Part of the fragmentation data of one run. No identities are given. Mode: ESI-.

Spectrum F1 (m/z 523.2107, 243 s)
455.208 [50] / 436.238 [50] / 413.178 [100] / 408.223 [100] / 396.157 [50] / 298.148 [50] / 270.116 [50] / 192.053 [100] / 152.994 [50] / 78.959 [100]

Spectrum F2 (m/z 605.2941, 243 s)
605.295 [83] / 593.280 [12] / 593.260 [36] / 593.232 [12] / 587.302 [24] / 585.292 [36] / 575.286 [100]

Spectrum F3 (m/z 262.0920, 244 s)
192.051 [100] / 191.036 [20] / 164.068 [20] / 162.040 [80] / 160.990 [20] / 147.028 [80] / 122.033 [40] / 119.026 [20] / 95.029 [20] / 75.028 [20]

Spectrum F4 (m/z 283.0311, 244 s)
187.041 [8] / 125.025 [3] / 115.018 [3] / 94.980 [3] / 89.021 [3] / 61.988 [100]

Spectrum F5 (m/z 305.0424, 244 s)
187.037 [33] / 91.021 [100] / 61.989 [67]

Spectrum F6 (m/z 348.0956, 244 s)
247.058 [50] / 192.057 [50] / 192.045 [100]

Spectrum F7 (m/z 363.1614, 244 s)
282.962 [33] / 277.123 [33] / 192.055 [33] / 146.080 [67] / 130.031 [33] / 59.015 [100]

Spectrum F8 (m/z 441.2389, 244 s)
397.246 [20] / 397.201 [60] / 187.116 [20] / 146.077 [20] / 127.054 [40] / 91.022 [100] / 74.021 [20] / 61.988 [20]

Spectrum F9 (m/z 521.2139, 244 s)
485.269 [33] / 485.238 [33] / 455.217 [100] / 435.250 [33] / 397.201 [33] / 298.158 [33] / 298.148 [100] / 270.139 [67] / 238.116 [33]

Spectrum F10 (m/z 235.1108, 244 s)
169.093 [100] / 126.094 [100] / 87.055 [100] / 85.035 [100] / 80.963 [100] / 74.026 [100] / 59.016 [100]

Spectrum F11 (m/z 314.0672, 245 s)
170.043 [50] / 140.039 [100] / 134.061 [50] / 130.084 [50] / 96.050 [100] / 91.025 [50] / 61.988 [50]

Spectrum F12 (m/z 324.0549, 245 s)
187.039 [67] / 186.983 [67] / 162.990 [67] / 125.875 [100] / 118.982 [33] / 115.018 [33] / 114.026 [33] / 92.926 [33] / 89.021 [33] / 59.014 [33]

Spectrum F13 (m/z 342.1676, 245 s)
223.012 [33] / 168.075 [33] / 168.062 [33] / 114.054 [100] / 92.927 [67] / 59.013 [33]

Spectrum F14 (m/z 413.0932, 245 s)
223.014 [100] / 161.992 [33] / 157.032 [67] / 137.985 [33] / 119.977 [33] / 119.031 [33] / 118.977 [33] / 115.023 [67] / 92.927 [33] / 59.013 [67]

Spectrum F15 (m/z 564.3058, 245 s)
564.305 [56] / 546.280 [8] / 535.314 [8] / 535.285 [8] / 534.297 [100] / 258.112 [8] / 174.086 [3] / 144.075 [5] / 130.086 [5] / 119.037 [3]

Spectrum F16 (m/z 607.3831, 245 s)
607.379 [71] / 564.285 [71] / 546.309 [29] / 546.293 [29] / 534.297 [100] / 300.979 [14] / 294.047 [14] / 258.119 [14] / 144.082 [14] / 130.084 [14]

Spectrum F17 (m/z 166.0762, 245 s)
147.048 [36] / 136.053 [9] / 105.067 [18] / 103.056 [100] / 91.051 [9] / 77.037 [9] / 72.012 [27]

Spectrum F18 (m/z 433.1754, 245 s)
389.152 [100] / 303.167 [40] / 303.147 [60] / 168.068 [20] / 164.071 [60] / 148.045 [40] / 141.067 [20] / 129.065 [20] / 114.056 [20] / 61.983 [20]

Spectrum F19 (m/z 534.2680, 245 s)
534.264 [25] / 358.236 [100] / 324.251 [38] / 280.264 [50] / 245.129 [25] / 236.039 [25] / 209.006 [25] / 192.045 [63] / 143.044 [25] / 74.006 [13]

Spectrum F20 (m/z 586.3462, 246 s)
586.339 [58] / 571.353 [10] / 571.296 [100] / 556.339 [31] / 526.330 [7] / 315.042 [5] / 255.235 [19] / 241.024 [7] / 241.015 [5] / 152.992 [7]

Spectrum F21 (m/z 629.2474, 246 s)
629.250 [10] / 586.356 [30] / 572.307 [10] / 571.279 [100] / 569.263 [10] / 494.325 [10] / 408.124 [24] / 407.137 [5] / 403.076 [5] / 283.231 [5]

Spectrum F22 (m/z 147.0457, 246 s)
61.990 [100]

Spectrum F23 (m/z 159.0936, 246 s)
116.929 [100] / 116.923 [67] / 99.923 [100] / 89.024 [33] / 61.987 [67] / 59.016 [67]

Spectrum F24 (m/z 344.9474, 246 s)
165.083 [67] / 164.068 [67] / 125.883 [67] / 123.900 [67] / 115.029 [67] / 115.021 [67] / 89.028 [100] / 89.021 [33] / 71.009 [33] / 59.014 [33]

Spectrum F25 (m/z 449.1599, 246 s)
449.160 [34] / 348.110 [100] / 247.065 [88] / 228.066 [20] / 217.049 [20] / 187.043 [16] / 145.034 [25] / 142.050 [26] / 100.038 [9] / 83.013 [7]

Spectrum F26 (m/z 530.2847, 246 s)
486.257 [21] / 456.246 [22] / 449.163 [33] / 449.145 [24] / 348.115 [81] / 247.062 [100] / 217.055 [21] / 187.043 [23] / 145.033 [15] / 142.053 [15]

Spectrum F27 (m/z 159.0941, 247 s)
116.931 [100] / 99.920 [33] / 59.015 [33]

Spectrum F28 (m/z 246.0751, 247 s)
164.071 [28] / 147.043 [58] / 142.068 [14] / 116.050 [100] / 103.057 [27] / 85.014 [7] / 74.023 [12] / 72.012 [10] / 59.012 [5] / 58.031 [5]

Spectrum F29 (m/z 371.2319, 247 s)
217.051 [30] / 187.119 [20] / 187.054 [20] / 187.043 [73] / 187.029 [40] / 157.037 [30] / 115.021 [20] / 89.026 [30] / 88.039 [100] / 87.055 [40]

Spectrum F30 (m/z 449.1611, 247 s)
449.160 [30] / 348.110 [100] / 247.060 [77] / 228.066 [20] / 217.053 [20] / 187.039 [14] / 145.031 [24] / 142.053 [24] / 85.009 [10] / 83.015 [9]

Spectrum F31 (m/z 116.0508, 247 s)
116.053 [100]

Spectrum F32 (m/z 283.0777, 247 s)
61.987 [100]

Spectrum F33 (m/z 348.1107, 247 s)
247.067 [52] / 217.051 [96] / 187.039 [100] / 157.032 [33] / 145.034 [25] / 127.022 [47] / 100.038 [21] / 85.009 [35] / 83.013 [14] / 61.986 [39]

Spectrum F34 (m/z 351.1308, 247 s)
247.058 [7] / 187.037 [4] / 164.071 [100] / 147.043 [41] / 145.029 [7] / 127.019 [4] / 103.054 [4] / 86.010 [3] / 85.010 [4] / 72.010 [4]

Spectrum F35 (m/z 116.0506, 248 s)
116.051 [100]

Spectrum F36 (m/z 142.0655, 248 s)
68.009 [33] / 60.017 [67] / 59.014 [100] / 58.035 [33] / 58.026 [33]

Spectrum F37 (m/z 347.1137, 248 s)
246.063 [6] / 216.057 [10] / 186.043 [18] / 157.034 [5] / 156.035 [11] / 144.034 [8] / 100.046 [5] / 89.025 [100] / 84.014 [6] / 71.015 [5]

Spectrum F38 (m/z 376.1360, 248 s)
376.138 [36] / 284.136 [47] / 199.054 [36] / 187.043 [24] / 186.047 [36] / 155.052 [24] / 148.045 [100] / 113.071 [36] / 111.021 [36] / 46.997 [47]

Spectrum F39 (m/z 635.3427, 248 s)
635.342 [100] / 617.327 [5] / 606.344 [4] / 605.327 [48] / 337.158 [1] / 307.136 [2] / 225.065 [4] / 203.083 [9]

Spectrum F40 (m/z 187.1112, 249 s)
147.047 [25] / 118.067 [4] / 115.018 [39] / 103.056 [100] / 91.061 [4] / 91.053 [4] / 89.020 [4] / 77.035 [4] / 72.007 [20] / 43.000 [8]

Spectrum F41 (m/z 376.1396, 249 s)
376.141 [37] / 258.128 [25] / 236.139 [25] / 227.083 [25] / 214.077 [25] / 172.018 [25] / 170.030 [25] / 155.050 [49] / 148.045 [100] / 46.997 [49]

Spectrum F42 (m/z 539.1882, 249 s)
449.158 [27] / 348.107 [21] / 318.097 [100] / 225.063 [16] / 217.054 [16] / 203.087 [30] / 164.070 [26] / 147.043 [10] / 116.050 [10] / 89.026 [10]

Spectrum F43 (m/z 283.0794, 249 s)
61.987 [100]

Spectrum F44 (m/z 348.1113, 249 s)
247.060 [59] / 217.055 [56] / 187.041 [100] / 157.032 [37] / 145.033 [36] / 142.055 [9] / 127.021 [22] / 100.040 [17] / 85.009 [44] / 71.015 [9]

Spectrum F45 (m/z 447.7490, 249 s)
347.111 [86] / 246.065 [100] / 227.074 [17] / 216.061 [32] / 190.070 [44] / 186.047 [21] / 154.054 [15] / 146.045 [49] / 144.039 [23] / 142.053 [26]

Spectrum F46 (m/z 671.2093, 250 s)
467.109 [67] / 450.173 [27] / 449.145 [16] / 429.156 [100] / 347.117 [11] / 231.134 [16] / 225.078 [16] / 225.065 [16] / 203.084 [11] / 187.114 [16]

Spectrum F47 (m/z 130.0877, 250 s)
130.090 [100] / 88.047 [100] / 84.084 [25] / 82.071 [75] / 68.056 [25] / 66.046 [25] / 66.033 [25] / 44.996 [25] / 42.002 [25]

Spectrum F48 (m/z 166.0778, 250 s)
108.046 [20] / 108.023 [20] / 105.060 [40] / 104.055 [20] / 103.057 [100] / 88.043 [20] / 73.006 [20] / 72.007 [20] / 63.962 [40] / 45.992 [20]

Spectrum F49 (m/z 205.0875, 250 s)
142.061 [67] / 118.053 [100] / 117.052 [67] / 116.050 [67] / 85.006 [33] / 76.024 [33] / 75.019 [33] / 74.017 [33] / 59.019 [33] / 42.997 [33]

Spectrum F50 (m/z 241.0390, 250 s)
130.062 [100] / 118.063 [50] / 116.047 [50]

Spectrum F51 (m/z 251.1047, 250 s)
221.098 [18] / 177.099 [18] / 164.069 [72] / 147.043 [54] / 103.053 [36] / 73.038 [100]

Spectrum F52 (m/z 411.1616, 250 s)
190.072 [100] / 146.046 [97] / 130.087 [5] / 128.034 [2] / 102.058 [13] / 89.026 [6] / 74.026 [2] / 58.028 [2]

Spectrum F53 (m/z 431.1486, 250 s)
330.094 [7] / 190.070 [94] / 187.044 [6] / 154.053 [8] / 146.046 [100] / 145.029 [34] / 130.089 [5] / 102.055 [15] / 85.008 [9] / 83.015 [6]

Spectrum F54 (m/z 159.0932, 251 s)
144.070 [5] / 130.087 [25] / 116.926 [15] / 99.927 [10] / 88.037 [15] / 82.064 [5] / 66.031 [5] / 61.017 [5] / 59.013 [100]

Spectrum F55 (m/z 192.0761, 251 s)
130.084 [67] / 84.045 [33] / 74.022 [33] / 60.030 [33] / 58.026 [67] / 45.025 [33] / 44.021 [33] / 43.019 [100] / 41.996 [33] / 41.001 [33]

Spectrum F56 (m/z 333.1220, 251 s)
203.086 [2] / 203.078 [2] / 164.070 [100] / 147.048 [55] / 130.086 [57] / 130.055 [2] / 103.053 [22] / 89.029 [2] / 88.039 [2] / 72.010 [10]

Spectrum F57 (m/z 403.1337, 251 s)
203.078 [11] / 190.068 [100] / 182.055 [9] / 181.050 [9] / 146.046 [79] / 130.086 [6] / 116.048 [4] / 102.053 [9] / 89.025 [6] / 84.044 [4]

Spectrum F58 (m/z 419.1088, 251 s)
198.056 [4] / 191.077 [2] / 190.072 [89] / 154.070 [5] / 146.046 [100] / 102.055 [17] / 89.028 [4]

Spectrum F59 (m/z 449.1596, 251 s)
449.154 [29] / 348.110 [86] / 247.065 [100] / 228.068 [25] / 217.055 [26] / 187.043 [17] / 145.031 [22] / 142.051 [25] / 85.013 [10] / 83.013 [12]

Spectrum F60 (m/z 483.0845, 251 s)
449.157 [13] / 348.107 [39] / 247.065 [36] / 241.035 [100] / 228.064 [6] / 217.053 [9] / 187.046 [7] / 154.051 [4] / 145.039 [4] / 142.053 [13]

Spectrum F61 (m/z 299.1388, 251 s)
142.070 [3] / 130.086 [100] / 116.053 [14] / 88.040 [2] / 74.027 [2]

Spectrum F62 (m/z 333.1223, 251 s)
164.071 [86] / 147.043 [42] / 130.086 [100] / 130.052 [6] / 103.059 [7] / 88.040 [3] / 72.007 [6]

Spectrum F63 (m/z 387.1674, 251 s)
166.077 [13] / 165.074 [10] / 164.073 [100] / 147.047 [28] / 119.036 [7] / 103.053 [6] / 101.023 [4] / 100.043 [6] / 89.026 [4] / 59.015 [6]

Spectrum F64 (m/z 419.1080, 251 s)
307.077 [3] / 217.055 [6] / 191.075 [3] / 190.074 [98] / 187.043 [3] / 146.046 [100] / 145.034 [8] / 102.054 [13] / 89.024 [5] / 85.008 [3]

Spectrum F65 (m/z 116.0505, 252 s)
116.048 [100]

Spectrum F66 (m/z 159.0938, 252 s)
116.054 [4] / 99.927 [4] / 61.018 [4] / 60.991 [4] / 59.016 [100]

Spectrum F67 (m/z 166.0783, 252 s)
120.026 [33] / 105.060 [67] / 103.056 [100] / 88.037 [67] / 74.007 [33] / 45.994 [33]

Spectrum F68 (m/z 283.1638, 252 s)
130.087 [100] / 88.040 [20] / 61.990 [54]

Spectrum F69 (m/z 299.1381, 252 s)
130.086 [100] / 130.052 [2] / 88.041 [11]

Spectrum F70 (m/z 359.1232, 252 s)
190.074 [23] / 146.048 [100] / 130.087 [7] / 128.035 [5] / 102.057 [20] / 89.024 [3] / 74.024 [4]

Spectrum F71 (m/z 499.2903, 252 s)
499.286 [80] / 371.235 [7] / 257.153 [10] / 241.026 [7] / 190.078 [46] / 164.073 [13] / 146.046 [100] / 102.060 [16] / 89.021 [3] / 88.036 [3]

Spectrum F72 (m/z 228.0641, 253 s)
130.086 [100] / 59.012 [3]

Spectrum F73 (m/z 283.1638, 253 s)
130.086 [100] / 130.054 [3] / 88.043 [13] / 61.987 [4]

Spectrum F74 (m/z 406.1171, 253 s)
241.041 [31] / 203.082 [90] / 190.072 [6] / 164.068 [100] / 159.092 [8] / 147.047 [31] / 146.046 [21] / 116.050 [17] / 103.054 [6] / 72.008 [6]

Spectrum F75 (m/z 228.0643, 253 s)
130.091 [100] / 88.045 [2] / 59.016 [5]

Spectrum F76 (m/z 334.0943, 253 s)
203.083 [12] / 165.072 [100] / 164.073 [90] / 148.050 [64] / 147.045 [52] / 131.089 [39] / 130.086 [87] / 104.058 [11] / 103.057 [11] / 72.012 [18]

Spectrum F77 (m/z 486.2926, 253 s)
486.292 [40] / 442.273 [38] / 317.158 [6] / 317.141 [9] / 299.134 [28] / 241.040 [9] / 172.107 [7] / 164.071 [30] / 130.086 [100] / 130.049 [6]

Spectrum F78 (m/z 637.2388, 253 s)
300.136 [3] / 299.139 [100] / 130.089 [48]

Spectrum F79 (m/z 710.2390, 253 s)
410.083 [23] / 372.132 [27] / 300.134 [3] / 299.132 [100] / 299.100 [4] / 241.037 [9] / 204.029 [2] / 203.083 [4] / 130.087 [41] / 130.049 [2]

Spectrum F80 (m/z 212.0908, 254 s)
130.089 [100] / 59.014 [3]

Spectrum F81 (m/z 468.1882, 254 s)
299.139 [10] / 131.091 [4] / 130.087 [100] / 89.025 [2]

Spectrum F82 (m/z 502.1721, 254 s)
333.117 [11] / 299.132 [21] / 164.071 [80] / 147.047 [3] / 130.089 [100] / 130.067 [2] / 130.052 [4]

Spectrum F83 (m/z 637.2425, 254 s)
300.136 [2] / 299.139 [100] / 283.161 [3] / 130.089 [41]

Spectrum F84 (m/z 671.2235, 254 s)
333.119 [35] / 299.139 [100] / 164.071 [14] / 130.086 [34]

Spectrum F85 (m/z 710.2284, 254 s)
410.088 [32] / 372.135 [48] / 372.094 [3] / 333.117 [53] / 299.134 [100] / 241.042 [6] / 204.021 [3] / 203.087 [5] / 164.070 [10] / 130.089 [30]

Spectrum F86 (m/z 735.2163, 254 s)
468.179 [4] / 372.137 [4] / 300.141 [5] / 299.137 [100] / 299.103 [3] / 228.062 [6] / 130.089 [12]

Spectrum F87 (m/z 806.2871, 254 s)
637.231 [5] / 468.188 [10] / 300.146 [2] / 299.139 [100] / 130.087 [9]

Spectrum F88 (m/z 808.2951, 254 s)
639.233 [4] / 579.129 [4] / 470.185 [7] / 468.182 [10] / 410.086 [12] / 372.129 [8] / 301.135 [18] / 300.146 [9] / 299.134 [100] / 130.087 [11]

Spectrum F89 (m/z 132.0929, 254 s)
130.092 [67] / 130.084 [100] / 88.041 [33] / 84.084 [33]

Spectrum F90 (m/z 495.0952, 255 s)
299.139 [31] / 241.037 [12] / 228.066 [15] / 130.087 [100]

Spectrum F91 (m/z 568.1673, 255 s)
410.094 [2] / 301.133 [28] / 300.141 [5] / 299.139 [85] / 241.046 [7] / 228.062 [7] / 203.079 [4] / 131.091 [5] / 130.087 [100]

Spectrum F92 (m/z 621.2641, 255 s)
301.137 [12] / 300.134 [4] / 299.139 [35] / 284.164 [6] / 283.163 [100] / 241.042 [4] / 228.060 [12] / 156.997 [4] / 131.089 [3] / 130.084 [45]

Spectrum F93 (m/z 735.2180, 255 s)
468.190 [5] / 397.114 [3] / 300.139 [3] / 299.136 [100] / 283.167 [6] / 228.062 [7] / 130.089 [14]

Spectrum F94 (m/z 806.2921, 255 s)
637.231 [5] / 468.190 [9] / 300.148 [3] / 299.136 [100] / 130.087 [6]

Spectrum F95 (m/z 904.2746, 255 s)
735.219 [3] / 637.238 [27] / 566.169 [13] / 468.190 [18] / 397.117 [3] / 300.141 [4] / 299.136 [100] / 228.064 [3] / 130.086 [8]

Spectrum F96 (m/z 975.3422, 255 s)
807.302 [2] / 806.288 [27] / 638.228 [3] / 637.238 [65] / 566.159 [4] / 469.191 [3] / 468.190 [29] / 300.143 [4] / 299.134 [100] / 130.084 [2]

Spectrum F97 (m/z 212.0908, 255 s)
130.092 [100] / 84.087 [4] / 59.016 [8]

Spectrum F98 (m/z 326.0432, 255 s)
130.087 [100] / 59.013 [6]

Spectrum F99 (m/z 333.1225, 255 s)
164.071 [100] / 147.045 [40] / 130.089 [67] / 103.056 [8] / 72.007 [9]

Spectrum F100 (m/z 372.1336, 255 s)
241.039 [27] / 203.085 [70] / 164.070 [4] / 159.095 [6] / 142.068 [4] / 130.086 [100] / 116.050 [16] / 100.043 [3] / 74.026 [4] / 59.017 [4]

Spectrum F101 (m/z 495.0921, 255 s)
299.139 [17] / 228.064 [7] / 130.087 [100]

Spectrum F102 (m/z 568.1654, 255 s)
410.094 [2] / 372.134 [2] / 301.140 [16] / 300.146 [3] / 299.139 [49] / 241.039 [7] / 228.075 [9] / 203.083 [7] / 131.086 [4] / 130.089 [100]

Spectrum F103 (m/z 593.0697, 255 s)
301.133 [4] / 300.139 [5] / 299.139 [100] / 228.064 [66] / 156.990 [9] / 130.087 [85]

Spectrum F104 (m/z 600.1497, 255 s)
334.133 [3] / 333.119 [41] / 299.134 [79] / 262.050 [3] / 228.062 [33] / 164.070 [53] / 156.986 [3] / 130.089 [100]

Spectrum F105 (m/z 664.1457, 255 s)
333.121 [3] / 300.136 [3] / 299.136 [100] / 228.064 [21] / 130.084 [22]

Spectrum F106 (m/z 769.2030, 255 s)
502.169 [3] / 333.116 [30] / 299.136 [100] / 228.064 [12] / 164.073 [2] / 130.089 [10]

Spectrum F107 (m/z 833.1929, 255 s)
637.241 [5] / 566.159 [10] / 495.084 [2] / 468.187 [10] / 397.114 [7] / 333.114 [10] / 299.139 [100] / 228.066 [10] / 130.084 [4]

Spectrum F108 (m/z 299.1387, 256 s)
130.089 [100]

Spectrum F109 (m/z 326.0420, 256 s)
130.087 [100] / 59.013 [4]

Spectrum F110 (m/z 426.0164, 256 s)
228.060 [12] / 156.990 [3] / 131.093 [3] / 130.087 [100] / 59.014 [9]

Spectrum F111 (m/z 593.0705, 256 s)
300.141 [4] / 299.139 [100] / 228.062 [93] / 156.990 [9] / 130.086 [97] / 59.013 [2]

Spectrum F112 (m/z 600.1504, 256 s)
334.127 [3] / 333.124 [45] / 300.151 [3] / 299.139 [100] / 262.052 [3] / 228.062 [59] / 164.073 [64] / 131.091 [2] / 130.087 [94] / 130.050 [2]

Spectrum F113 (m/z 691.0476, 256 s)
397.103 [4] / 326.038 [6] / 300.141 [3] / 299.136 [100] / 228.066 [76] / 156.993 [9] / 130.087 [27]

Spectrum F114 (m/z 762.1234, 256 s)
566.173 [5] / 495.094 [4] / 468.187 [4] / 397.112 [10] / 326.043 [2] / 300.143 [3] / 299.141 [100] / 228.064 [35] / 130.087 [14]

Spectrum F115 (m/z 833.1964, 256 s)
637.238 [5] / 566.163 [13] / 495.094 [4] / 495.075 [4] / 468.190 [10] / 397.112 [14] / 300.136 [7] / 299.136 [100] / 228.062 [27] / 130.086 [8]

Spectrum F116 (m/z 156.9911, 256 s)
59.016 [100]

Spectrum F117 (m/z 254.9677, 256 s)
59.014 [100]

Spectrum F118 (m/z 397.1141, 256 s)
156.993 [4] / 130.086 [100] / 59.015 [8]

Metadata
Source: Homo sapiens
MS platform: ABI Sciex 6600 TripleTOF
Genotype: wild type
Strain: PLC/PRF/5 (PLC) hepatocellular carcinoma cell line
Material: Cultured cells
Sample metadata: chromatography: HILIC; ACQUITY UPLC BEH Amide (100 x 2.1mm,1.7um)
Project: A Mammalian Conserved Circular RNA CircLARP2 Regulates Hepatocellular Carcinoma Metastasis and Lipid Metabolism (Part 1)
